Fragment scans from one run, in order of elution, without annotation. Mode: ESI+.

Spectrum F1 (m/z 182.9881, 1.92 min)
97.9685 30
104.9604 37
108.0642 14
123.8975 17
128.9188 25
133.9822 15
174.9918 100

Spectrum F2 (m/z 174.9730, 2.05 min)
116.9826 50
134.9423 18
138.9570 100
152.9457 35
156.9612 73
174.9752 47

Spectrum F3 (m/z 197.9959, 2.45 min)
120.9358 43
138.9647 100
156.9553 57
158.9579 36
176.9613 22

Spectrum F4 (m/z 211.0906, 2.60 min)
120.9554 47
132.9544 39
140.9617 42
168.0641 100
178.0793 5
193.0880 46

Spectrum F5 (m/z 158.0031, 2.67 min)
108.5987 100
125.0055 35
133.9800 100

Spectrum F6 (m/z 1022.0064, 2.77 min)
101.0040 48
421.9303 38
548.3285 5
553.3946 8
576.8806 33
658.1627 54
716.7584 35
725.8187 39
738.8909 31
750.7049 27
765.7928 32
779.6742 37
782.6948 12
873.3629 48
943.9727 100
944.9802 35

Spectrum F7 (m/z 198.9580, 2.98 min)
96.9332 35
116.9743 33
135.0119 38
138.9479 100
158.9508 43
174.9894 46

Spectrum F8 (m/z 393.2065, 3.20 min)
196.8787 25
307.1111 36
353.6679 52
393.2065 100

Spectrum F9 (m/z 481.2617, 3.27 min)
107.9711 41
117.9534 40
230.9091 36
249.0793 43
263.8418 33
326.8212 51
344.9228 48
361.1519 22
390.1833 30
404.3890 10
481.2657 100

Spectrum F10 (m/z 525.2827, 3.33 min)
223.1069 32
228.9719 33
327.1671 26
338.7924 36
350.8928 10
351.9786 30
355.1897 29
368.9137 32
399.8357 19
410.8391 50
429.8696 35
525.2824 100

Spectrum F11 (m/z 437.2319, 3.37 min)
114.9999 13
170.0640 9
203.0594 11
217.0978 11
230.9305 9
232.9553 16
278.8101 10
293.2633 5
303.8864 8
310.9319 20
317.8027 15
340.8358 9
380.0053 17
396.8759 9
435.2469 11
437.2346 100

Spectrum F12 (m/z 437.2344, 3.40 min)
101.9462 14
111.0494 25
147.0204 19
156.9793 15
175.0417 17
176.9243 13
181.9579 19
182.9496 15
183.0307 16
199.9936 18
252.9516 18
252.9896 16
255.9518 20
262.8922 16
337.8620 15
350.1842 24
375.4521 24
437.2349 100

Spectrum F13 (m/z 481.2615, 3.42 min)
166.8632 7
177.0488 5
234.9919 8
259.9862 5
268.2439 7
288.9876 5
332.8578 6
374.9471 5
376.9848 9
379.2295 7
387.0523 6
409.1499 7
419.7169 6
437.2421 6
442.4180 7
446.0719 5
453.2849 5
481.2660 100

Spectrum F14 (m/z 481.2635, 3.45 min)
137.0244 28
180.8993 25
191.0140 24
197.9949 23
249.8908 21
251.0658 28
253.9978 26
270.9896 23
300.9102 24
316.3783 22
334.1377 37
334.9203 22
343.8522 27
362.3639 32
383.1627 22
386.2819 26
439.3554 28
481.2611 100

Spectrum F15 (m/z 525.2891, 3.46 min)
166.9843 11
184.0665 7
190.9177 10
191.0002 6
239.0093 8
290.9301 10
291.8610 7
316.3181 8
337.8882 10
338.9317 8
354.9310 8
375.7961 10
386.7945 16
406.8469 7
424.8833 7
493.2238 11
521.4734 6
525.2870 100

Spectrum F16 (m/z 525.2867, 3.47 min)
136.0754 8
141.0255 7
182.8990 9
250.8795 8
259.8901 7
264.0004 8
272.9752 10
277.9533 7
345.9403 8
356.8719 7
388.7970 8
403.1295 9
420.2963 12
428.8511 9
432.2500 8
496.4997 8
513.7930 7
525.2891 100

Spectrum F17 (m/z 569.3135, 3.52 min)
178.1018 83
179.0297 67
226.9521 70
231.0634 74
231.9114 59
234.9828 70
238.9074 54
251.0275 69
255.0071 83
258.1410 82
260.9499 85
305.0428 57
324.9206 98
372.9688 61
394.0536 59
436.1981 78
543.6238 69
566.7900 100

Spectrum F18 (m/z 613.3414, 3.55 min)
222.9938 13
240.8867 17
245.0968 22
271.0090 23
303.0648 21
305.0430 19
344.0328 17
354.9832 9
369.0625 13
425.0102 22
446.8923 34
481.3304 8
483.1004 11
524.8190 14
569.3188 13
611.1779 14
611.4879 12
613.3364 100

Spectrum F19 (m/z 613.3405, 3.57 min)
142.1267 21
159.9383 26
239.0028 20
250.9488 30
276.1246 26
288.1594 24
305.0707 29
329.1571 23
332.2299 29
365.1155 23
367.0768 22
373.1842 26
390.8482 21
401.0063 24
412.8784 20
459.9922 28
467.8371 25
613.3425 100

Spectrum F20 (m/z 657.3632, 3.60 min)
107.9649 26
217.0509 26
311.8169 15
341.0194 24
349.8716 20
362.9434 29
376.8574 23
396.8679 18
406.9949 20
459.8812 34
465.0516 17
476.9647 26
485.7987 27
513.8289 20
552.2523 22
559.1257 16
652.8472 17
657.3679 100

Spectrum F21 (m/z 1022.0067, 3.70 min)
107.9669 49
133.9801 52
203.0592 51
207.1008 47
306.1146 39
496.9737 50
627.7967 52
631.0073 18
634.7927 31
655.6364 46
672.2869 18
688.6060 26
716.9063 54
814.0328 30
827.2948 48
884.7739 41
943.9873 100
945.0397 39

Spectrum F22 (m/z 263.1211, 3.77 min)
102.1212 32
119.0129 43
138.9086 34
140.8388 31
150.9146 49
169.9940 38
175.0051 38
177.0648 56
188.8387 40
214.9594 60
221.1045 29
245.1062 66
245.2558 22
247.0795 51
247.1170 53
248.0899 100
249.1046 45
261.1044 45

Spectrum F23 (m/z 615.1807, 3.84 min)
261.0950 32
263.9813 31
275.1221 35
276.1253 79
338.9940 28
342.0552 26
357.0696 100
359.0609 37
368.0580 28
369.0642 46
378.8271 24
387.1665 28
390.1958 24
393.3947 55
399.2510 29
425.2321 29
429.8702 29
586.8911 32

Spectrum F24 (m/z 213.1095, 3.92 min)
105.0298 16
105.0645 19
137.0289 23
138.9766 19
145.1034 15
147.9898 15
168.0697 100
196.9598 25

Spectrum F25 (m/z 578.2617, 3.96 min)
142.1599 6
172.9991 5
208.9526 7
229.0137 6
234.1151 6
235.1249 5
245.0686 6
262.1098 11
263.1182 7
270.8090 6
276.8261 6
277.1349 100
277.1716 11
278.1426 13
279.1393 10
385.0970 6
456.0350 6
496.9874 6

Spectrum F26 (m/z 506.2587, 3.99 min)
117.9491 6
159.1163 7
200.9830 8
215.9030 7
241.1338 6
244.9877 5
270.0302 6
287.8352 7
324.1221 100
325.1217 18
326.1299 5
342.2520 4
436.2399 5
492.7592 5

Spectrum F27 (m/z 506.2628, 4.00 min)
159.1238 12
181.0410 7
214.9156 8
228.1472 8
233.0738 11
237.8197 6
283.2310 8
295.0589 6
324.1215 100
324.2036 9
324.7163 5
325.1270 20
326.1284 10
363.4404 6
389.1778 7
392.8340 8
406.8747 8
484.2647 11

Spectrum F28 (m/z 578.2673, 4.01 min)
202.0029 4
237.0731 4
262.1103 15
263.1148 4
277.1330 100
278.1358 38
279.1399 5
324.1170 4
461.9195 4

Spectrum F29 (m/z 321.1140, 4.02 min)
105.0706 44
174.0610 44
198.0602 52
202.1584 48
203.0724 100
205.0136 44
215.0652 44
219.0376 44
241.0610 42
261.0463 42
274.0778 50
278.1390 49
281.0277 44
288.7001 47
292.0920 44
293.0825 57
312.1086 100
318.0545 44

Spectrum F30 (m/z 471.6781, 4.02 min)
173.0672 16
211.0060 14
250.0603 18
261.0656 18
277.0546 14
277.9996 17
280.0476 16
302.0882 17
312.1065 29
313.1139 16
320.0667 15
321.1128 100
321.1644 14
323.1184 17
330.1274 25
340.0840 15
349.0864 27
358.1014 28

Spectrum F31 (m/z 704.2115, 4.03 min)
133.1036 22
133.9776 27
324.0386 21
324.1219 27
340.0909 38
358.0748 33
359.1010 22
375.1476 21
385.0537 23
403.0818 100
404.0409 24
404.0824 46
416.1159 21
421.0873 59
422.0991 34
485.3293 20
518.9214 21
523.9754 23

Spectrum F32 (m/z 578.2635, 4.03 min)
262.1097 12
277.1342 100
278.1374 24

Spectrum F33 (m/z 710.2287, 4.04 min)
217.0856 11
277.1367 11
288.2640 11
293.0416 11
324.1221 100
325.1226 25
335.0583 10
340.9458 10
342.0750 10
358.1033 11
379.1210 14
413.7766 9
422.1097 9
425.0919 13
461.9748 10
488.0780 10
527.1283 9
568.5730 9

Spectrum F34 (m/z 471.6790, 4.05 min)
173.0776 27
189.0574 23
203.0711 28
217.1124 27
229.0228 29
272.0780 32
286.1020 24
292.0884 25
312.1074 89
312.7419 25
321.1126 100
322.1068 26
324.0816 31
324.1292 23
330.1187 34
333.3954 25
359.1048 31
386.0956 24

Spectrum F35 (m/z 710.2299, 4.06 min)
208.9669 43
245.0935 36
292.8066 32
302.8844 28
302.9537 24
324.1152 100
325.1210 42
387.2677 23
389.0754 25
423.8699 32
450.8431 26
453.0476 33
484.2469 26
491.1344 29
496.5526 33
571.9714 30
660.5128 41
690.2631 26

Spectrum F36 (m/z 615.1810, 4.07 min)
101.9462 9
178.8383 8
221.9160 8
231.1512 9
261.1016 10
262.1071 12
275.1207 21
275.9128 8
276.1236 69
277.1269 14
342.0453 10
357.0671 100
358.0673 29
359.0634 88
366.9241 8
367.0610 27
369.0547 16
615.1761 38

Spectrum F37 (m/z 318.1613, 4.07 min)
104.9503 18
119.0823 16
137.8432 15
159.9332 22
181.0918 17
212.9272 24
213.0434 15
233.1082 36
234.1137 100
235.1182 17
247.0824 14
250.8478 24
262.1111 62
263.1122 24
277.1352 82
278.1387 45
301.0789 15
304.7960 15

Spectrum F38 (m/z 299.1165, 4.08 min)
105.0686 10
116.0610 12
117.0709 12
132.0585 11
144.0694 11
147.8712 9
158.0760 9
161.0931 9
174.0708 9
175.0734 24
175.1208 13
183.9097 10
187.9097 17
189.0930 10
203.0703 100
217.0895 13
245.0811 15
278.9462 12

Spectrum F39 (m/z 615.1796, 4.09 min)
110.0033 10
261.0981 11
262.0992 8
275.1165 25
276.1302 18
277.1278 10
303.2484 9
330.9000 10
357.0671 100
358.0674 13
359.0657 27
360.0699 21
367.0629 24
368.0620 13
369.0545 15
370.0727 9
602.1578 8
615.1791 43

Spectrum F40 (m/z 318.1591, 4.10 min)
157.0169 32
175.0814 18
192.0799 22
199.0211 28
215.0470 20
219.0849 24
232.9189 19
233.1107 23
234.1149 100
235.1155 19
243.0136 21
245.1093 18
262.1126 59
263.1117 42
264.1104 28
276.9555 20
277.1314 83
278.1320 15

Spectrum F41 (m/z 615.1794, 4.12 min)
123.0749 22
146.8470 27
261.1013 40
265.0883 25
275.1210 52
276.1272 91
277.1275 21
283.0302 23
339.9217 21
341.1154 31
347.8942 25
357.0661 97
358.0600 54
359.0750 86
367.0650 70
368.0618 20
369.0580 40
615.1765 100

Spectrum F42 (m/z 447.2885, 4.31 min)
146.0641 37
163.0164 31
165.0685 31
189.1080 80
190.1100 31
208.1078 36
223.1425 31
238.1699 44
246.1344 41
259.0823 31
282.0165 25
297.8897 34
320.8795 26
396.2657 31
429.4945 21
432.9788 23
434.2968 24
447.2927 100

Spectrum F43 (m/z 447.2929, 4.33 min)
131.0906 12
147.0616 15
189.0980 16
213.1133 12
245.1274 10
259.1046 11
265.9184 14
276.8693 12
295.0828 15
295.1888 8
316.6895 10
323.8202 18
337.3722 15
340.9313 21
359.2484 14
415.4222 11
429.1232 12
447.2907 100

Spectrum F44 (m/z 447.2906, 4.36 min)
146.0519 27
214.9476 29
255.9265 30
265.8761 36
306.0970 12
336.8751 32
371.2297 23
375.2132 43
392.1241 24
447.2949 100

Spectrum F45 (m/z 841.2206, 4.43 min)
308.9677 35
310.9887 29
311.9777 23
312.9797 21
319.9684 28
320.9791 50
321.9732 30
326.0023 37
336.0072 31
377.0271 23
392.0538 50
394.0527 56
410.0670 47
411.0601 26
452.0816 100
454.0724 60
455.0685 22
470.0898 41

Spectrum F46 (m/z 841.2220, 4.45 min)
308.9741 32
309.0104 28
310.9855 34
311.9815 27
320.9816 30
334.0047 29
377.0302 41
392.0519 100
394.0532 30
396.0471 31
410.0650 42
412.0635 57
452.0734 33
453.0850 29
454.0787 40
470.0790 39
472.0817 33
841.2196 33

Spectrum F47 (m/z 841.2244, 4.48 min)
308.9713 33
310.9754 39
320.9833 42
325.9951 33
335.0132 35
343.0063 35
377.0283 34
379.0283 41
392.0548 65
394.0555 42
395.0399 50
410.0595 42
452.0769 100
453.0773 35
454.0794 51
470.0846 68
472.0778 36
841.2144 31

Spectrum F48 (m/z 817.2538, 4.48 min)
171.1659 20
331.8991 21
344.0540 18
388.9569 16
391.0756 19
428.1106 65
429.1172 100
430.1069 30
434.8889 19
436.8127 19
475.2048 16
517.7740 14
543.0985 22
553.9080 18
586.6721 16
592.7426 18
625.8027 16
718.9318 18

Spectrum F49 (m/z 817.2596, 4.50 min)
135.0021 42
170.0531 36
245.1085 29
250.1888 26
344.0096 29
355.2784 27
394.9738 24
412.1618 25
425.4603 31
428.1096 100
431.1198 24
440.3513 33
524.7672 27
567.1345 29
593.8914 26
595.9108 27
681.9306 27
808.9059 23

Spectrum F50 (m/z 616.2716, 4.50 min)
102.0243 16
115.0316 18
125.8834 13
195.0338 12
227.1167 14
232.7481 18
232.9486 14
252.0247 15
253.0296 62
262.0403 17
268.0608 17
321.1137 14
346.9914 17
353.1358 15
355.9315 15
385.1663 13
412.1334 100
413.1403 28

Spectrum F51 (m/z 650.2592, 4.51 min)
158.0106 17
250.0503 14
252.0250 19
255.0414 16
266.8401 14
267.0595 19
269.0655 15
289.9182 19
314.8672 16
328.9071 16
352.1082 15
352.8815 16
410.9828 23
412.1376 100
412.2265 17
413.1377 55
413.8728 19
415.9891 15

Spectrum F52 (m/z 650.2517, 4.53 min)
156.9568 42
252.0198 33
254.0346 33
261.0963 36
300.1470 31
334.0641 38
344.9447 51
349.1345 42
352.1196 34
368.9091 42
379.2408 37
412.1378 100
413.1320 63
435.9941 31
474.1776 41
527.8547 32
556.4457 46
572.6423 59

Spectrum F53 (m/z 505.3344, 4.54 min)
149.8870 11
155.1197 9
211.1334 10
221.9340 10
222.8987 15
238.0500 10
261.1302 10
363.8048 10
384.8083 13
387.4756 12
392.8380 13
404.7377 10
420.8437 16
428.8594 10
430.8112 10
460.4236 9
496.9566 10
505.3365 100

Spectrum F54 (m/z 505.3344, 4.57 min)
101.0559 4
229.0740 4
276.1147 4
277.8769 5
295.7772 4
313.2032 5
329.1895 4
338.3123 5
342.8892 4
343.3832 4
382.0293 6
394.9472 4
398.3045 4
429.2762 4
448.3154 4
464.1807 4
495.7016 5
505.3359 100

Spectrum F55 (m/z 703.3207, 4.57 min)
106.9889 18
111.0684 16
133.0807 13
142.1456 14
161.0957 17
162.0748 14
167.9861 19
193.0987 14
261.1107 28
262.1058 16
264.1297 13
324.8489 15
365.0851 20
412.1508 13
465.2028 100
466.2109 53
527.1924 15
680.3273 18

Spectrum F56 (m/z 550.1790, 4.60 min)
107.9665 76
108.0787 58
127.0836 47
151.9800 38
171.1273 49
193.0991 49
281.0846 46
312.8019 39
319.9530 57
332.8579 53
339.9471 65
409.1139 38
414.1170 49
429.0737 43
465.2052 100
467.2107 67
487.1949 54
488.0915 43

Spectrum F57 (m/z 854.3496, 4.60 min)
135.0025 6
252.0328 10
291.9015 9
352.1093 7
353.1218 7
411.1886 11
411.2220 8
412.1361 100
413.1410 14
414.1556 7
415.1302 7
443.1470 7
465.1956 18
466.2105 11
530.1488 7
550.1870 9
662.1459 7
673.6110 9

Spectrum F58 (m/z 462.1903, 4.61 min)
110.0722 31
112.0742 55
141.0988 55
149.0702 100
150.0722 32
169.0988 52
183.0459 30
185.0614 34
298.1174 39
308.7738 37
362.1552 31
387.1549 43
388.1531 41
406.1455 37
409.1292 41
425.1105 48
443.1165 51
445.1156 38

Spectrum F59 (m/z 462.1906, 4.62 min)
111.0916 28
112.0777 29
127.0877 75
141.1063 74
149.0670 100
169.0987 52
192.0857 27
257.0841 29
279.1064 31
299.0264 40
345.9482 35
364.2496 27
372.1206 29
387.1520 29
401.0787 33
409.1334 36
425.0968 63
443.1237 47

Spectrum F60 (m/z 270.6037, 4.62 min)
125.9823 41
146.0041 38
171.0572 49
181.0788 50
185.0103 45
185.0630 38
187.0517 36
191.1379 38
196.0422 38
198.0370 40
199.0607 49
200.0729 100
202.0654 38
204.0508 44
208.0702 43
217.0542 43
228.9750 39
231.0337 37

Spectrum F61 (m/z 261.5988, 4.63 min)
102.0891 42
123.0948 36
136.0013 36
136.0268 40
143.0181 41
145.0220 37
156.0534 38
176.0601 37
177.0150 36
183.0446 44
185.0400 39
194.0624 100
199.0592 75
203.0666 38
207.0727 47
208.0623 72
217.0707 81
221.0072 47

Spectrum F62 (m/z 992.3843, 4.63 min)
205.2039 7
219.0086 7
243.9487 7
352.1469 7
404.8423 10
406.7668 6
411.7233 6
465.2045 100
466.2056 29
467.2021 6
469.1864 7
548.1534 7
550.1726 11
550.2214 7
551.1713 10
555.6542 6
616.6823 6
732.9464 7

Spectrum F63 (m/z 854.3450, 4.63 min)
238.0565 9
252.0297 17
267.0480 7
282.8932 8
285.0742 7
286.0857 7
326.1475 20
327.1273 13
330.1876 8
352.1162 69
353.1192 37
397.1145 7
411.1835 16
412.1400 100
413.1446 31
415.1430 7
465.1969 11
466.1903 14

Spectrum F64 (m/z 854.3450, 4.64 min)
139.1270 9
144.0864 9
252.0267 9
253.0280 12
267.0456 26
269.0535 8
326.1402 10
352.1165 100
353.1147 19
353.1199 16
354.1245 10
411.1882 19
412.1357 88
413.1438 27
465.2011 23
466.2101 11
523.1429 8
627.0952 9

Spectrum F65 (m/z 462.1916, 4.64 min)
107.0756 64
149.0698 58
158.9885 56
166.0495 52
169.0953 76
183.0432 60
185.0700 51
193.0984 85
210.0592 51
315.2642 58
327.0125 52
345.1120 51
350.8147 51
387.1584 61
397.1183 56
399.1119 72
409.1366 100
425.1009 56

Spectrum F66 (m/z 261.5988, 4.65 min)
94.9816 31
117.0453 43
120.0357 40
125.9085 39
142.0106 37
154.0187 37
156.0409 34
166.0162 31
179.0418 42
180.0704 67
184.0369 42
190.0497 33
203.0597 32
204.0536 38
208.0697 34
217.0666 100
231.0941 32
232.0543 34

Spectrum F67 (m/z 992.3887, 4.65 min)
107.9692 15
149.0719 18
251.7191 15
413.1339 16
455.7935 14
463.7270 15
464.8807 17
465.1426 13
465.2019 100
466.2018 42
466.4999 13
466.8697 14
467.1952 17
471.1369 15
499.1870 13
550.1532 15
659.7725 13
748.1119 15

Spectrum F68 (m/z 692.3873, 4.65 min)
149.0646 7
193.0855 7
205.0613 8
242.0591 7
250.1792 11
251.1830 7
352.2402 8
360.7783 9
409.1305 7
410.9078 8
424.1371 6
431.1547 7
431.2828 7
465.2005 100
466.2110 24
468.2038 6
518.8771 7
666.7487 7

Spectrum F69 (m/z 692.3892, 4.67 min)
128.9550 26
192.0937 20
194.0351 34
250.1808 29
268.9357 23
285.0629 30
285.1066 28
314.0952 21
351.3402 20
387.8401 24
409.1503 21
422.9406 25
465.2011 100
466.2037 65
517.1823 28
534.6220 25
559.2155 21
689.2026 24

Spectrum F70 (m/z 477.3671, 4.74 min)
108.1096 24
119.0691 38
250.1776 100
251.0399 32
251.1789 53
251.2638 18
258.8863 10
266.1517 38
268.1882 18
305.8703 24
307.9764 33
332.8574 27
358.9912 34
365.3927 35
407.0586 29

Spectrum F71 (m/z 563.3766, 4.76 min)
110.0636 11
226.9519 11
237.0741 11
250.1514 16
323.2577 11
333.2097 12
336.2649 10
337.1122 9
347.8451 13
370.8880 13
402.0107 10
436.9712 10
447.2829 13
487.3435 8
500.8546 9
520.1776 12
561.3588 10
563.3734 100

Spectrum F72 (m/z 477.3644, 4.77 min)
119.8479 19
196.9065 19
201.0730 15
201.1125 17
218.9225 16
231.0844 22
249.1513 19
250.1767 100
251.1816 33
251.7152 15
263.9224 18
276.9020 16
361.2802 25
411.8230 25
417.3019 19
429.9805 16
475.2877 16
475.3451 19

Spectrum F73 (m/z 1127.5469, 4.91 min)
163.0493 33
229.0770 37
257.1091 38
298.1506 33
349.1167 100
523.1238 45
582.7411 37
632.7738 32
633.8156 33
669.1912 32
720.8450 37
771.7961 52
789.9760 37
841.6920 30
854.6993 37
931.5668 39
940.0359 30
1127.5463 32

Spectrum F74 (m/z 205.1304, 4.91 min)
144.4447 100
165.9953 64
168.3035 78

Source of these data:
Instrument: maXis
Sample: material: natural product library compound MLS000736760; method: Bruker maXis qTOF, positive ESI, C18 reversed phase LC-MS/MS; run type: standard
Dataset: NIH Natural Products Library
Accession: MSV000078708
